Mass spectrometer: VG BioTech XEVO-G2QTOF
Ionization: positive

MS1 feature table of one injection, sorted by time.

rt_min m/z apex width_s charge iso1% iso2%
7.03 223.065 2.3e2 2 - - -
7.03 521.269 2.1e2 2 - - -
7.03 130.010 2.3e2 2 - - -
7.03 141.982 2.1e2 2 - - -
7.03 147.932 2.0e2 1 - - -
7.03 112.520 1.4e2 2 - - -
7.03 115.963 1.3e2 6 - - -
7.03 110.022 2.2e2 3 - - -
7.03 149.929 1.8e2 2 - - -
7.03 171.137 1.4e2 2 - - -
7.03 178.991 1.3e2 3 - - -
7.04 324.221 2.7e2 2 - - -
7.05 183.138 2.9e2 2 - - -
7.05 405.274 2.5e2 2 - - -
7.05 165.983 1.3e2 3 - - -
7.05 171.146 2.4e2 4 - - -
7.05 165.127 1.4e2 2 - - -
7.05 130.967 2.9e2 4 - - -
7.05 190.956 1.8e2 3 - - -
7.05 424.292 1.5e2 2 - - -
7.05 267.196 1.3e2 3 - - -
7.05 140.997 1.2e2 2 - - -
7.06 153.128 2.3e2 3 - - -
7.06 185.154 2.0e2 1 - - -
7.06 211.170 1.8e2 2 - - -
7.06 184.988 2.4e2 2 - - -
7.06 112.520 2.2e2 1 - - -
7.06 324.215 2.1e2 2 - - -
7.06 148.060 1.6e2 4 - - -
7.06 405.291 1.6e2 2 - - -
7.06 143.038 1.4e2 3 - - -
7.07 213.182 1.4e2 1 - - -
7.07 324.227 1.3e2 1 - - -
7.07 188.956 2.3e2 1 - - -
7.07 130.963 2.1e2 3 - - -
7.07 539.266 4.0e2 1 1 21 -
7.07 114.018 1.3e2 2 - - -
7.08 111.522 3.6e2 2 - - -
7.08 149.136 1.5e2 1 - - -
7.08 209.155 1.3e2 1 - - -
7.08 99.079 1.3e2 3 - - -
7.08 110.020 2.9e2 4 - - -
7.08 147.934 1.6e2 3 - - -
7.09 171.150 1.8e2 2 - - -
7.09 253.213 1.3e2 1 - - -
7.09 90.506 3.7e2 6 - - -
7.09 199.990 1.3e2 3 - - -
7.09 113.057 1.6e2 4 - - -
7.09 102.032 1.5e2 4 - - -
7.09 214.095 1.3e2 1 - - -
7.10 251.198 1.4e2 1 - - -
7.10 153.126 1.3e2 3 - - -
7.10 449.102 2.1e2 2 - - -
7.10 158.025 1.4e2 2 - - -
7.10 195.993 1.3e2 3 - - -
7.11 267.194 1.3e2 1 - - -
7.11 182.984 2.1e2 1 - - -
7.11 186.957 2.0e2 7 - - -
7.11 214.090 1.7e2 2 - - -
7.11 149.931 2.0e2 5 - - -
7.11 140.995 1.4e2 2 - - -
7.11 130.047 1.3e2 4 - - -
7.12 223.988 2.0e2 5 - - -
7.12 94.043 1.7e2 1 - - -
7.12 188.956 1.8e2 4 - - -
7.12 293.213 1.4e2 2 - - -
7.12 165.984 1.4e2 3 - - -
7.13 183.136 2.1e2 4 - - -
7.13 127.038 1.4e2 1 - - -
7.13 169.977 2.2e2 4 - - -
7.13 113.017 2.6e2 6 - - -
7.14 156.990 2.5e2 2 - - -
7.14 130.966 2.5e2 3 - - -
7.14 102.012 1.3e2 4 - - -
7.14 153.126 1.8e2 2 - - -
7.14 113.060 1.6e2 5 - - -
7.17 199.168 2.4e2 3 - - -
7.17 251.201 1.4e2 5 - - -
7.17 529.187 3.4e2 3 - - -
7.17 111.521 3.1e2 7 - - -
7.17 590.211 2.5e2 2 - - -
7.17 171.151 1.6e2 3 - - -
7.17 449.109 1.6e2 1 - - -
7.17 144.984 1.3e2 3 - - -
7.18 148.059 1.7e2 1 - - -
7.18 91.500 1.6e2 3 - - -
7.18 163.038 4.1e2 7 - - -
7.18 128.949 2.0e2 3 - - -
7.19 589.220 3.4e2 1 - - -
7.19 449.102 1.5e2 2 - - -
7.20 153.131 1.4e2 3 - - -
7.20 90.506 3.0e2 2 - - -
7.20 154.990 2.1e2 2 - - -
7.20 185.151 1.6e2 10 - - -
7.20 91.501 1.4e2 1 - - -
7.21 355.099 1.4e2 1 - - -
7.21 171.147 1.3e2 5 - - -
7.21 130.006 2.5e2 1 - - -
7.22 112.521 2.0e2 3 - - -
7.22 589.220 1.6e2 3 - - -
7.22 181.157 1.3e2 1 - - -
7.22 130.048 1.3e2 3 - - -
7.23 167.144 2.0e2 3 - - -
7.24 169.976 2.8e2 2 - - -
7.24 141.980 1.5e2 1 - - -
7.24 182.963 1.4e2 3 - - -
7.24 188.959 2.4e2 4 - - -
7.25 293.205 1.3e2 2 - - -
7.25 211.168 2.1e2 3 - - -
7.25 149.931 1.8e2 2 - - -
7.26 182.986 1.8e2 1 - - -
7.26 128.952 1.7e2 7 - - -
7.26 160.097 1.7e2 2 - - -
7.26 90.502 1.5e2 3 - - -
7.26 156.991 2.3e2 1 - - -
7.26 186.982 1.9e2 2 - - -
7.26 148.061 1.2e2 2 - - -
7.27 171.145 2.2e2 4 - - -
7.27 355.103 1.5e2 3 - - -
7.27 267.193 1.3e2 1 - - -
7.27 90.504 2.6e2 5 - - -
7.27 169.972 1.9e2 2 - - -
7.27 89.506 1.7e2 2 - - -
7.27 143.042 1.4e2 1 - - -
7.28 199.167 1.9e2 3 - - -
7.28 130.049 1.8e2 4 - - -
7.28 295.224 2.3e2 2 - - -
7.28 343.291 1.3e2 2 - - -
7.29 186.958 2.5e2 1 - - -
7.29 188.960 1.7e2 3 - - -
7.29 141.981 1.4e2 5 - - -
7.29 293.215 1.3e2 2 - - -
7.29 147.929 2.0e2 4 - - -
7.30 158.002 3.6e2 10 - - -
7.30 130.967 2.6e2 5 - - -
7.30 253.221 1.6e2 3 - - -
7.30 102.034 1.2e2 3 - - -
7.30 190.956 2.4e2 3 - - -
7.30 449.112 2.0e2 8 - - -
7.31 156.989 2.2e2 4 - - -
7.31 91.505 1.9e2 4 - - -
7.31 251.200 1.8e2 4 - - -
7.31 169.980 1.6e2 4 - - -
7.31 182.960 1.6e2 6 - - -
7.34 130.007 2.7e2 5 - - -
7.34 141.985 2.1e2 3 - - -
7.34 89.506 1.3e2 2 - - -
7.34 153.128 2.5e2 4 - - -
7.34 171.144 2.1e2 5 - - -
7.34 295.224 1.5e2 7 - - -
7.35 223.988 2.0e2 3 - - -
7.35 195.995 2.0e2 5 - - -
7.35 199.168 2.5e2 2 - - -
7.35 171.150 2.2e2 5 - - -
7.35 349.181 1.4e2 1 - - -
7.35 148.062 1.4e2 5 - - -
7.36 163.038 4.7e2 8 - - -
7.36 158.959 4.7e2 7 - - -
7.36 253.214 2.0e2 1 - - -
7.36 186.980 1.8e2 7 - - -
7.36 160.095 1.7e2 3 - - -
7.36 182.959 1.4e2 1 - - -
7.37 130.965 2.2e2 2 - - -
7.38 163.033 2.6e2 1 - - -
7.38 141.982 2.2e2 1 - - -
7.38 634.302 1.4e2 2 - - -
7.38 199.173 1.3e2 3 - - -
7.39 190.956 2.4e2 2 - - -
7.39 148.058 2.2e2 6 - - -
7.39 158.005 1.8e2 1 - - -
7.39 154.993 1.5e2 2 - - -
7.39 182.965 1.4e2 3 - - -
7.39 102.034 1.3e2 2 - - -
7.40 188.958 2.7e2 2 - - -
7.40 131.537 1.3e2 1 - - -
7.40 111.521 3.9e2 3 - - -
7.40 90.503 2.0e2 1 - - -
7.40 199.990 1.4e2 2 - - -
7.41 355.104 1.7e2 1 - - -
7.41 186.954 2.1e2 2 - - -
7.41 211.170 1.3e2 1 - - -
7.42 163.039 4.2e2 2 - - -
7.42 153.129 2.3e2 4 - - -
7.42 140.996 1.7e2 3 - - -
7.42 141.980 1.7e2 1 - - -
7.42 182.961 1.6e2 8 - - -
7.42 251.199 1.6e2 11 - - -
7.42 223.170 1.6e2 3 - - -
7.43 527.194 1.7e2 4 - - -
7.43 223.099 1.6e2 2 - - -
7.43 115.964 1.4e2 5 - - -
7.43 91.505 1.3e2 6 - - -
7.45 156.992 2.9e2 2 - - -
7.45 149.930 2.1e2 5 - - -
7.45 160.098 2.0e2 2 - - -
7.45 113.017 2.3e2 3 - - -
7.45 355.096 1.4e2 2 - - -
7.46 223.095 2.7e2 5 - - -
7.46 245.079 2.5e2 2 - - -
7.46 156.988 2.1e2 6 - - -
7.46 253.215 1.5e2 4 - - -
7.47 261.054 1.9e2 4 - - -
7.47 141.981 1.7e2 6 - - -
7.47 148.058 1.3e2 4 - - -
7.48 537.250 3.3e2 4 - - -
7.48 112.520 1.3e2 5 - - -
7.48 213.188 1.3e2 5 - - -
7.51 149.933 1.5e2 5 - - -
7.51 449.106 2.5e2 5 - - -
7.51 449.216 2.4e2 4 - - -
7.52 130.965 2.7e2 4 - - -
7.52 188.955 1.5e2 4 - - -
7.52 171.139 2.1e2 6 - - -
7.52 160.091 1.5e2 2 - - -
7.53 90.506 3.5e2 8 - - -
7.53 147.931 1.6e2 2 - - -
7.53 110.020 2.4e2 12 - - -
7.53 153.125 2.2e2 7 - - -
7.54 149.929 2.2e2 2 - - -
7.54 355.102 2.1e2 2 - - -
7.54 186.954 1.4e2 2 - - -
7.54 130.049 1.4e2 5 - - -
7.54 160.097 1.2e2 1 - - -
7.54 279.230 1.4e2 1 - - -
7.54 184.988 4.4e2 3 - - -
7.54 111.521 3.4e2 5 - - -
7.54 195.997 1.9e2 1 - - -
7.55 169.975 2.3e2 8 - - -
7.55 176.093 1.4e2 6 - - -
7.55 527.195 1.3e2 3 - - -
7.55 140.996 2.0e2 2 - - -
7.55 223.990 2.0e2 3 - - -
7.55 91.504 1.6e2 2 - - -
7.56 186.980 3.0e2 4 - - -
7.56 295.226 1.6e2 4 - - -
7.57 580.331 1.4e2 5 - - -
7.57 131.535 1.7e2 3 - - -
7.57 128.954 1.6e2 2 - - -
7.57 225.187 1.5e2 3 - - -
7.58 176.089 1.6e2 1 - - -
7.58 197.153 1.5e2 1 - - -
7.58 149.135 1.4e2 1 - - -
7.58 147.930 2.1e2 7 - - -
7.58 199.171 1.7e2 3 - - -
7.59 158.002 2.8e2 5 - - -
7.59 102.034 1.8e2 2 - - -
7.60 355.107 1.5e2 1 - - -
7.60 293.213 1.3e2 4 - - -
7.60 110.022 2.8e2 2 - - -
7.60 130.008 3.0e2 1 - - -
7.60 130.049 1.7e2 2 - - -
7.60 186.955 1.5e2 4 - - -
7.60 171.143 1.4e2 2 - - -
7.61 109.521 1.6e2 1 - - -
7.61 148.061 2.7e2 2 - - -
7.61 128.952 1.9e2 3 - - -
7.61 90.501 1.4e2 2 - - -
7.61 141.987 2.4e2 5 - - -
7.61 190.959 1.5e2 7 - - -
7.62 449.103 2.1e2 2 - - -
7.62 188.953 2.0e2 2 - - -
7.62 187.108 1.8e2 2 - - -
7.62 185.155 1.5e2 7 - - -
7.62 182.958 1.4e2 2 - - -
7.62 131.532 1.3e2 4 - - -
7.63 139.987 4.2e2 5 - - -
7.63 158.002 2.8e2 8 - - -
7.63 187.114 2.0e2 6 - - -
7.63 176.091 1.6e2 3 - - -
7.63 213.181 1.5e2 1 - - -
7.63 141.983 2.3e2 4 - - -
7.63 147.934 1.6e2 3 - - -
7.63 143.039 1.3e2 4 - - -
7.63 181.161 1.3e2 2 - - -
7.63 110.022 1.8e2 1 - - -
7.63 182.986 1.2e2 4 - - -
7.64 225.184 1.2e2 4 - - -
7.64 165.985 1.4e2 3 - - -
7.65 112.519 1.8e2 6 - - -
7.65 186.958 1.5e2 8 - - -
7.67 110.019 2.9e2 3 - - -
7.67 113.016 1.9e2 8 - - -
7.67 190.957 1.6e2 16 - - -
7.67 160.094 1.5e2 4 - - -
7.67 91.503 1.5e2 4 - - -
7.67 181.158 1.5e2 11 - - -
7.68 169.979 2.7e2 5 - - -
7.68 140.992 2.0e2 4 - - -
7.68 169.974 1.7e2 4 - - -
7.68 188.963 1.4e2 5 - - -
7.70 281.242 1.3e2 3 - - -
7.70 179.140 1.2e2 5 - - -
7.70 130.008 2.0e2 6 - - -
7.70 195.990 2.0e2 11 - - -
7.71 171.146 1.6e2 5 - - -
7.71 188.953 1.3e2 4 - - -
7.73 308.110 4.8e2 4 - - -
7.73 172.169 4.4e2 3 - - -
7.73 1038.399 2.3e2 4 1 67 -
7.73 580.184 1.8e2 3 - - -
7.73 153.128 1.7e2 13 - - -
7.73 197.153 1.5e2 8 - - -
7.73 595.262 1.3e2 4 - - -
7.74 326.585 3.2e2 3 2 53 -
7.74 316.103 3.2e2 5 - - -
7.74 251.199 2.5e2 9 - - -
7.74 1059.332 2.5e2 4 - - -
7.74 556.262 2.1e2 5 - - -
7.74 514.193 1.9e2 7 - - -
7.74 306.570 1.4e2 4 - - -
7.74 199.170 1.4e2 4 - - -
7.75 316.094 3.2e2 5 - - -
7.76 326.595 1.7e2 6 - - -
7.76 550.170 1.7e2 5 - - -
7.76 182.984 1.2e2 9 - - -
7.77 494.179 3.2e2 3 - - -
7.77 345.604 2.0e2 8 - - -
7.77 156.991 1.7e2 7 - - -
7.77 199.984 1.2e2 6 - - -
7.78 449.112 1.7e2 5 - - -
7.78 609.178 1.6e2 6 - - -
7.78 130.005 1.5e2 6 - - -
7.78 225.189 1.3e2 4 - - -
7.78 186.979 2.8e2 5 - - -
7.78 169.976 1.5e2 6 - - -
7.81 130.049 1.6e2 8 - - -
7.81 213.182 1.2e2 5 - - -
7.82 140.994 1.7e2 3 - - -
7.83 281.243 1.4e2 5 - - -
7.84 293.206 2.2e2 5 - - -
7.84 295.230 1.3e2 2 - - -
7.84 163.147 1.2e2 6 - - -
7.84 163.041 3.7e2 2 - - -
7.84 182.962 1.3e2 9 - - -
7.85 181.154 2.4e2 3 - - -
7.85 251.202 2.8e2 3 - - -
7.85 147.931 2.4e2 7 - - -
7.85 131.533 1.8e2 3 - - -
7.85 90.501 1.5e2 2 - - -
7.86 128.949 2.1e2 2 - - -
7.86 112.519 2.0e2 2 - - -
7.86 295.225 1.5e2 2 - - -
7.86 213.188 1.4e2 1 - - -
7.86 149.928 1.4e2 2 - - -
7.86 156.988 1.7e2 3 - - -
7.86 171.150 1.4e2 3 - - -
7.87 165.980 1.4e2 1 - - -
7.87 153.132 1.4e2 2 - - -
7.87 449.105 1.4e2 3 - - -
7.87 130.968 1.4e2 2 - - -
7.88 90.506 4.0e2 3 - - -
7.88 269.212 2.5e2 2 - - -
7.88 91.506 1.8e2 2 - - -
7.88 186.959 1.7e2 1 - - -
7.88 318.298 2.0e2 2 - - -
7.88 112.515 1.8e2 1 - - -
7.88 130.011 1.7e2 2 - - -
7.88 213.184 1.4e2 1 - - -
7.90 140.995 1.8e2 3 - - -
7.90 171.154 1.5e2 2 - - -
7.90 186.954 1.5e2 1 - - -
7.90 163.149 1.4e2 2 - - -
7.90 149.933 1.8e2 3 - - -
7.90 160.098 1.3e2 5 - - -
7.90 169.978 2.1e2 3 - - -
7.90 131.535 1.9e2 2 - - -
7.90 91.502 1.2e2 4 - - -
7.91 188.956 3.1e2 7 - - -
7.91 156.990 1.5e2 1 - - -
7.92 223.990 2.0e2 2 - - -
7.92 149.931 1.7e2 7 - - -
7.92 94.044 1.4e2 1 - - -
7.92 281.249 2.8e2 4 - - -
7.92 148.058 1.4e2 6 - - -
7.92 251.197 2.6e2 3 - - -
7.92 199.170 2.2e2 3 - - -
7.93 130.007 2.0e2 3 - - -
7.93 128.952 1.3e2 2 - - -
7.94 154.991 1.4e2 6 - - -
7.94 223.986 1.8e2 4 - - -
7.94 225.191 1.3e2 1 - - -
7.94 176.092 1.3e2 7 - - -
7.95 112.518 3.0e2 3 - - -
7.95 279.235 1.6e2 4 - - -
7.95 169.974 1.2e2 1 - - -
7.95 153.125 1.6e2 4 - - -
7.96 281.246 3.5e2 6 - - -
7.98 141.982 2.6e2 5 - - -
7.98 102.032 2.2e2 3 - - -
7.98 449.108 2.1e2 4 - - -
7.98 171.143 1.7e2 4 - - -
7.98 94.044 1.6e2 2 - - -
7.98 355.100 1.5e2 4 - - -
7.99 163.039 4.1e2 12 - - -
7.99 295.228 1.8e2 3 - - -
8.00 165.979 1.4e2 3 - - -
8.00 186.984 2.3e2 2 - - -
8.00 195.995 2.2e2 4 - - -
8.00 156.987 1.8e2 4 - - -
8.00 279.237 1.5e2 2 - - -
